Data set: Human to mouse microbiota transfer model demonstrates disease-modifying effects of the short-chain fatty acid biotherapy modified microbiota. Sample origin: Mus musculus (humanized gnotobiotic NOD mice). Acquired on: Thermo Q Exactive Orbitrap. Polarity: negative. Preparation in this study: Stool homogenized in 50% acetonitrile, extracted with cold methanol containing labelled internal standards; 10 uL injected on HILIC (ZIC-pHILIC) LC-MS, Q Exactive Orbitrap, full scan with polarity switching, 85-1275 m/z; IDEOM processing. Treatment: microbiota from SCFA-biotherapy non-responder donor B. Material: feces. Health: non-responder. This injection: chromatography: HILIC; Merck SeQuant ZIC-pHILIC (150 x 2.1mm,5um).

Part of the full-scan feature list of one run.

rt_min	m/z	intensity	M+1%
10.57	213.024	9.9e5	-
10.57	87.009	7.1e5	-
10.57	165.003	6.4e5	-
10.57	356.147	4.8e5	-
10.57	186.041	4.6e5	-
10.57	248.017	4.3e5	-
10.57	85.029	3.2e5	-
10.58	184.061	2.9e6	14
10.58	127.040	9.2e5	-
10.58	362.117	8.4e5	-
10.58	366.105	6.8e5	-
10.58	423.162	6.4e5	-
10.58	723.810	6.1e5	-
10.58	273.110	6.1e5	-
10.58	300.107	4.0e5	-
10.58	255.098	3.9e5	-
10.58	311.124	3.6e5	-
10.58	120.552	2.9e5	-
10.60	173.093	1.1e6	-
10.60	268.044	8.6e5	-
10.60	87.045	4.9e5	-
10.60	117.019	4.7e5	-
10.60	205.080	4.5e5	-
10.60	239.104	4.3e5	-
10.60	266.067	4.3e5	-
10.60	434.130	4.3e5	-
10.60	428.136	4.0e5	-
10.60	388.123	3.5e5	-
10.60	150.056	3.3e5	-
10.60	376.118	3.1e5	-
10.60	248.122	3.0e5	-
10.60	203.040	2.6e5	-
10.61	202.108	2.9e6	-
10.61	202.041	2.6e6	-
10.61	370.059	1.9e6	22
10.61	306.119	1.5e6	-
10.61	123.902	1.3e6	-
10.61	237.091	7.1e5	-
10.61	345.080	6.2e5	-
10.61	191.020	5.7e5	-
